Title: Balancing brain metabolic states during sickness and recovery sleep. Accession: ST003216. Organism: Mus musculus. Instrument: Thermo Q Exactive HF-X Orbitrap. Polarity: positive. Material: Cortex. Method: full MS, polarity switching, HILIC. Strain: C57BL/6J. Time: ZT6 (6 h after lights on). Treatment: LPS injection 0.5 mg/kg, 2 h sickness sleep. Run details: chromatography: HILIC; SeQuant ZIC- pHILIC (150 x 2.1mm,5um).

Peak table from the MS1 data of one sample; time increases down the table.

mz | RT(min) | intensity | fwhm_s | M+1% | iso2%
210.1483 | 2.45 | 3.1e5 | 35 | - | -
339.3441 | 2.45 | 2.7e5 | 61 | - | -
123.0522 | 2.48 | 1.2e6 | 7 | - | -
85.0758 | 2.50 | 3.5e6 | 3 | - | -
83.0601 | 2.50 | 3.5e6 | 6 | - | -
74.0598 | 2.50 | 2.7e6 | 4 | - | -
123.0436 | 2.50 | 1.2e6 | 7 | - | -
123.0655 | 2.50 | 9.6e5 | 3 | - | -
90.0548 | 2.50 | 3.1e5 | 6 | - | -
114.1018 | 2.52 | 2.8e5 | 10 | - | -
202.1560 | 2.54 | 5.5e5 | 8 | - | -
135.1012 | 2.56 | 3.6e6 | 19 | - | -
159.0648 | 2.58 | 3.4e5 | 65 | - | -
124.0520 | 2.60 | 1.4e6 | 29 | - | -
544.4555 | 2.62 | 1.8e6 | 48 | - | -
104.1067 | 2.62 | 1.1e6 | 28 | - | -
303.0730 | 2.62 | 8.4e5 | 28 | - | -
241.1539 | 2.62 | 7.0e5 | 46 | - | -
663.4515 | 2.62 | 5.8e5 | 41 | - | -
489.3964 | 2.62 | 5.0e5 | 48 | - | -
383.3143 | 2.62 | 4.6e5 | 50 | - | -
123.0661 | 2.63 | 1.6e6 | 11 | - | -
166.1434 | 2.63 | 2.7e5 | 40 | - | -
276.1950 | 2.65 | 5.1e5 | 47 | - | -
73.0646 | 2.65 | 4.5e5 | 65 | - | -
81.0445 | 2.67 | 1.1e6 | 7 | - | -
202.2031 | 2.67 | 9.1e5 | 10 | - | -
572.4868 | 2.67 | 4.0e5 | 40 | - | -
902.8141 | 2.67 | 3.0e5 | 58 | - | -
117.0908 | 2.67 | 2.9e5 | 12 | - | -
230.1395 | 2.69 | 8.3e5 | 31 | - | -
545.4589 | 2.69 | 5.3e5 | 50 | - | -
124.0610 | 2.69 | 2.9e5 | 13 | - | -
648.4600 | 2.69 | 2.7e5 | 24 | - | -
151.0975 | 2.71 | 2.8e6 | 8 | 9 | -
132.1016 | 2.71 | 2.5e6 | 13 | - | -
216.1239 | 2.71 | 3.4e5 | 10 | - | -
131.0812 | 2.71 | 3.0e5 | 15 | - | -
183.0873 | 2.71 | 2.9e5 | 21 | - | -
111.0801 | 2.73 | 3.3e5 | 13 | - | -
526.2912 | 2.75 | 9.4e5 | 18 | - | -
273.1881 | 2.75 | 3.8e5 | 25 | - | -
89.0595 | 2.75 | 3.1e5 | 63 | - | -
464.3121 | 2.75 | 2.9e5 | 13 | - | -
102.0911 | 2.77 | 4.7e6 | 16 | - | -
140.1179 | 2.77 | 7.7e5 | 10 | - | -
115.0944 | 2.77 | 7.3e5 | 149 | - | -
158.0921 | 2.77 | 3.4e5 | 16 | - | -
664.4550 | 2.77 | 2.8e5 | 30 | - | -
135.1012 | 2.78 | 3.6e6 | 20 | - | -
99.0551 | 2.78 | 3.5e6 | 12 | - | -
94.0649 | 2.78 | 7.4e5 | 25 | - | -
191.0851 | 2.78 | 3.3e5 | 30 | - | -
123.0441 | 2.80 | 1.9e6 | 10 | - | -
122.0962 | 2.80 | 4.9e5 | 25 | - | -
132.1016 | 2.82 | 3.6e6 | 7 | 7 | -
167.1005 | 2.82 | 3.9e5 | 13 | - | -
114.0660 | 2.84 | 3.9e6 | 22 | 5 | -
272.1847 | 2.84 | 2.4e6 | 28 | - | -
129.1100 | 2.84 | 1.8e6 | 25 | - | -
195.1222 | 2.84 | 1.0e6 | 26 | - | -
102.0660 | 2.84 | 4.6e5 | 9 | - | -
73.0758 | 2.86 | 2.1e6 | 16 | - | -
123.0440 | 2.86 | 1.9e6 | 4 | - | -
81.0445 | 2.86 | 1.1e6 | 12 | - | -
517.4277 | 2.86 | 8.7e5 | 47 | - | -
100.0629 | 2.86 | 6.8e5 | 7 | - | -
208.1075 | 2.86 | 5.0e5 | 21 | - | -
149.1169 | 2.86 | 4.8e5 | 74 | - | -
70.0650 | 2.86 | 4.7e5 | 7 | - | -
209.1029 | 2.86 | 3.9e5 | 20 | - | -
105.0697 | 2.86 | 2.7e5 | 6 | - | -
102.0911 | 2.88 | 5.4e6 | 7 | - | -
97.0758 | 2.88 | 3.8e6 | 13 | - | -
101.0707 | 2.88 | 3.7e6 | 17 | - | -
113.0707 | 2.88 | 2.0e6 | 20 | - | -
125.0819 | 2.88 | 2.0e6 | 10 | - | -
84.0554 | 2.88 | 1.9e6 | 8 | - | -
136.0866 | 2.88 | 1.8e6 | 13 | - | -
149.0819 | 2.88 | 1.6e6 | 8 | - | -
128.0816 | 2.88 | 1.2e6 | 12 | - | -
95.0601 | 2.88 | 1.1e6 | 10 | - | -
126.0659 | 2.88 | 8.9e5 | 6 | - | -
152.0815 | 2.88 | 8.6e5 | 8 | - | -
161.0818 | 2.88 | 8.5e5 | 7 | - | -
154.0972 | 2.88 | 8.1e5 | 19 | - | -
179.0924 | 2.88 | 7.2e5 | 17 | - | -
188.0925 | 2.88 | 6.8e5 | 12 | - | -
165.0768 | 2.88 | 6.6e5 | 6 | - | -
108.0554 | 2.88 | 6.4e5 | 11 | - | -
202.1085 | 2.88 | 6.2e5 | 8 | - | -
206.1032 | 2.88 | 6.2e5 | 6 | - | -
239.1480 | 2.88 | 6.1e5 | 30 | - | -
100.0503 | 2.88 | 5.7e5 | 13 | - | -
134.0709 | 2.88 | 5.6e5 | 6 | - | -
119.0813 | 2.88 | 5.5e5 | 20 | - | -
194.1032 | 2.88 | 4.5e5 | 17 | - | -
156.0765 | 2.88 | 4.5e5 | 6 | - | -
120.0554 | 2.88 | 4.3e5 | 19 | - | -
191.0924 | 2.88 | 4.0e5 | 16 | - | -
96.0554 | 2.88 | 3.4e5 | 9 | - | -
129.0656 | 2.88 | 3.4e5 | 19 | - | -
260.1273 | 2.88 | 3.3e5 | 6 | - | -
130.0609 | 2.88 | 3.0e5 | 17 | - | -
243.1345 | 2.88 | 2.9e5 | 12 | - | -
126.1023 | 2.90 | 5.0e6 | 7 | - | -
221.1692 | 2.90 | 4.3e6 | 11 | - | -
110.0710 | 2.90 | 3.8e6 | 8 | - | -
165.1131 | 2.90 | 3.3e6 | 18 | - | -
151.0975 | 2.90 | 3.2e6 | 6 | - | -
122.0710 | 2.90 | 2.7e6 | 8 | - | -
111.0914 | 2.90 | 2.6e6 | 6 | - | -
137.0819 | 2.90 | 2.2e6 | 13 | - | -
153.1131 | 2.90 | 2.2e6 | 7 | - | -
163.0974 | 2.90 | 1.9e6 | 10 | 10 | 12
140.0815 | 2.90 | 1.9e6 | 17 | - | -
138.1022 | 2.90 | 1.8e6 | 8 | - | -
176.0927 | 2.90 | 1.3e6 | 7 | - | -
180.1239 | 2.90 | 1.1e6 | 6 | - | -
109.0758 | 2.90 | 1.1e6 | 8 | - | -
99.0915 | 2.90 | 1.1e6 | 7 | - | -
192.1239 | 2.90 | 9.7e5 | 7 | - | -
115.0864 | 2.90 | 9.0e5 | 8 | - | -
142.0972 | 2.90 | 8.9e5 | 7 | - | -
87.0551 | 2.90 | 8.1e5 | 8 | - | -
167.1288 | 2.90 | 7.8e5 | 6 | - | -
217.1190 | 2.90 | 7.5e5 | 7 | - | -
181.1079 | 2.90 | 7.2e5 | 21 | - | -
177.1131 | 2.90 | 7.0e5 | 6 | - | -
175.0975 | 2.90 | 6.8e5 | 6 | - | -
168.1226 | 2.90 | 6.8e5 | 15 | - | -
150.1023 | 2.90 | 6.4e5 | 6 | - | -
148.0866 | 2.90 | 5.8e5 | 11 | - | -
204.1235 | 2.90 | 5.7e5 | 11 | - | -
155.1287 | 2.90 | 5.7e5 | 7 | - | -
130.0972 | 2.90 | 5.6e5 | 6 | - | -
647.4566 | 2.90 | 5.3e5 | 38 | - | -
194.1392 | 2.90 | 5.2e5 | 13 | - | -
140.1179 | 2.90 | 5.0e5 | 6 | - | -
356.2865 | 2.90 | 4.5e5 | 38 | - | -
169.1080 | 2.90 | 4.4e5 | 11 | - | -
113.1070 | 2.90 | 4.4e5 | 18 | - | -
231.1346 | 2.90 | 4.4e5 | 15 | - | -
229.1191 | 2.90 | 4.4e5 | 8 | - | -
203.1034 | 2.90 | 3.9e5 | 7 | - | -
206.1394 | 2.90 | 3.8e5 | 7 | - | -
125.1070 | 2.90 | 3.8e5 | 6 | - | -
215.1033 | 2.90 | 3.7e5 | 20 | - | -
183.1237 | 2.90 | 3.5e5 | 6 | - | -
121.0758 | 2.90 | 3.5e5 | 7 | - | -
438.2965 | 2.90 | 3.5e5 | 8 | - | -
107.0601 | 2.90 | 3.3e5 | 18 | - | -
141.0768 | 2.90 | 3.3e5 | 21 | - | -
189.1130 | 2.90 | 3.2e5 | 18 | - | -
262.1430 | 2.90 | 3.1e5 | 20 | - | -
144.1128 | 2.90 | 2.8e5 | 16 | - | -
156.1128 | 2.90 | 2.8e5 | 15 | - | -
74.0598 | 2.91 | 3.7e6 | 17 | - | -
166.0971 | 2.91 | 3.7e6 | 22 | - | -
87.0915 | 2.91 | 3.2e6 | 7 | - | -
101.0344 | 2.91 | 2.7e6 | 12 | - | -
207.1235 | 2.91 | 1.7e6 | 31 | - | -
139.0975 | 2.91 | 1.5e6 | 10 | - | -
103.0865 | 2.91 | 1.4e6 | 12 | - | -
178.1084 | 2.91 | 1.4e6 | 17 | - | -
115.0500 | 2.91 | 1.1e6 | 11 | - | -
164.0927 | 2.91 | 8.9e5 | 6 | - | -
89.0707 | 2.91 | 8.0e5 | 22 | - | -
114.1023 | 2.91 | 7.2e5 | 6 | - | -
152.1180 | 2.91 | 7.1e5 | 4 | - | -
448.3407 | 2.91 | 7.1e5 | 7 | - | -
313.1747 | 2.91 | 6.7e5 | 17 | - | -
100.0867 | 2.91 | 5.7e5 | 16 | - | -
144.0765 | 2.91 | 4.8e5 | 7 | - | -
84.0635 | 2.91 | 4.5e5 | 18 | - | -
208.1186 | 2.91 | 4.5e5 | 16 | - | -
300.2008 | 2.91 | 4.2e5 | 17 | - | -
527.2946 | 2.91 | 3.9e5 | 15 | - | -
205.1190 | 2.91 | 3.9e5 | 6 | - | -
169.1444 | 2.91 | 3.8e5 | 12 | - | -
328.2552 | 2.91 | 3.5e5 | 45 | - | -
150.0658 | 2.91 | 3.4e5 | 11 | - | -
101.1071 | 2.91 | 3.4e5 | 4 | - | -
168.1127 | 2.91 | 3.0e5 | 7 | - | -
102.1275 | 2.91 | 2.9e5 | 31 | - | -
344.2269 | 2.91 | 2.9e5 | 12 | - | -
400.2429 | 2.91 | 2.9e5 | 26 | - | -
524.3694 | 2.93 | 4.3e6 | 6 | 31 | -
130.0859 | 2.93 | 3.8e6 | 9 | - | -
202.2012 | 2.93 | 3.3e6 | 7 | - | -
106.0860 | 2.93 | 2.9e6 | 7 | - | -
210.0789 | 2.93 | 2.2e6 | 4 | - | -
100.0754 | 2.93 | 1.2e6 | 205 | - | -
480.3068 | 2.93 | 1.0e6 | 7 | - | -
127.0863 | 2.93 | 9.1e5 | 10 | - | -
482.3225 | 2.93 | 7.7e5 | 11 | - | -
193.1331 | 2.93 | 7.7e5 | 39 | - | -
111.0550 | 2.93 | 7.2e5 | 21 | - | -
138.0659 | 2.93 | 6.6e5 | 11 | - | -
179.1286 | 2.93 | 5.8e5 | 10 | - | -
